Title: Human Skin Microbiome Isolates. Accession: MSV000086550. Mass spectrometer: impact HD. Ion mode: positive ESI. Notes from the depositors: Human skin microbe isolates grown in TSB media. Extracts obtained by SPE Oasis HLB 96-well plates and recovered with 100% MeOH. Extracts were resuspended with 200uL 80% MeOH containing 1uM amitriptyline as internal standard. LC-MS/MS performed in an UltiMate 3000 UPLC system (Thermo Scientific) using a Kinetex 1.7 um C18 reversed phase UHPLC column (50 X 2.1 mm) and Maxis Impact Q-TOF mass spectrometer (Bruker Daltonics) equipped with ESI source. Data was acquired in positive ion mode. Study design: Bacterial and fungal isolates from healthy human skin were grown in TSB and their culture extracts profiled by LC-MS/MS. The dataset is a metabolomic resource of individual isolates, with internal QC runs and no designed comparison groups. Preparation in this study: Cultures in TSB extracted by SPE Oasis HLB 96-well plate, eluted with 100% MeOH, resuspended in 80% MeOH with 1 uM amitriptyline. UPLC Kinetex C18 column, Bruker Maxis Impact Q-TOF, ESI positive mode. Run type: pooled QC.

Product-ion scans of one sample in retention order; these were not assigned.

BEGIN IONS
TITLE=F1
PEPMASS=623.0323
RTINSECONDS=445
289.9335 103
291.9281 50
331.9463 146
349.9563 65
351.9515 103
353.9468 50
373.9580 61
393.9669 248
413.9698 149
415.9671 142
455.9832 200
457.9804 92
475.9907 283
477.9857 389
540.0035 999
541.0087 101
558.0158 301
623.0325 922
END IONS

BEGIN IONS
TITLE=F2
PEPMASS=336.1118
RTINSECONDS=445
277.1299 57
308.0797 70
336.1120 999
END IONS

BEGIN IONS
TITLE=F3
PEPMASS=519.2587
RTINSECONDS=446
82.9174 22
104.9660 25
184.8729 59
316.1783 25
517.2840 29
517.3697 85
517.4277 41
519.2595 999
END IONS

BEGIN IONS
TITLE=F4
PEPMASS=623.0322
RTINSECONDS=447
289.9315 102
290.9184 64
311.9337 59
331.9432 174
351.9511 122
353.9462 61
373.9580 76
393.9642 283
413.9729 181
415.9661 135
455.9812 222
457.9787 91
475.9901 325
477.9840 384
540.0035 999
541.0071 87
558.0165 320
623.0299 873
END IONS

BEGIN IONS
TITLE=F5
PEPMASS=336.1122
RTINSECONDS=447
132.9664 50
308.0807 102
336.1123 999
END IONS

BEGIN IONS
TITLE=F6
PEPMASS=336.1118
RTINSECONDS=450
277.1288 43
308.0753 46
336.1115 999
END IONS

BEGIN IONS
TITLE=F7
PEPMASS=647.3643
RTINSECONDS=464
107.9435 10
158.9454 23
226.9351 29
240.9534 21
644.4476 12
644.4898 12
644.5381 13
645.4747 25
645.5334 19
645.5818 16
647.3630 999
END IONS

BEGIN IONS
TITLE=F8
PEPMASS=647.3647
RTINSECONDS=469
90.9488 45
132.9690 50
158.9453 81
205.0298 31
249.0941 37
608.4188 118
609.4181 44
644.5642 31
645.4890 59
645.5352 63
647.3640 999
END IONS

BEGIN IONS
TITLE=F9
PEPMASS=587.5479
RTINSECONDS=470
90.9505 22
158.9462 26
200.9358 20
278.1836 20
385.1725 19
418.2449 24
519.2604 184
520.2610 124
585.2750 22
585.3461 25
585.4106 25
585.4576 40
585.5264 58
587.5475 999
END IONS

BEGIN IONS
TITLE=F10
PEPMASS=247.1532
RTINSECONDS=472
83.0337 28
107.0354 118
120.0578 18
124.0643 999
125.0663 54
148.0662 354
149.0725 19
165.0930 110
166.0967 18
189.1005 17
END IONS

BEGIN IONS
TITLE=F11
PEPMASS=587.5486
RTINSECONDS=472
90.9501 30
200.9335 21
309.1198 23
315.1794 22
474.3078 34
497.2806 32
519.2606 287
520.2630 155
585.3431 23
585.4498 46
585.5195 39
587.5495 999
END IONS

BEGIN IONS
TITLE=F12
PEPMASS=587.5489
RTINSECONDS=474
90.9508 67
158.9454 29
176.9949 30
191.0129 22
226.9366 38
237.0980 25
281.1241 29
283.1049 25
299.1085 26
362.1823 23
474.3107 57
497.2764 36
519.2585 287
520.2591 60
585.4617 49
585.4943 54
585.5284 60
587.5475 999
END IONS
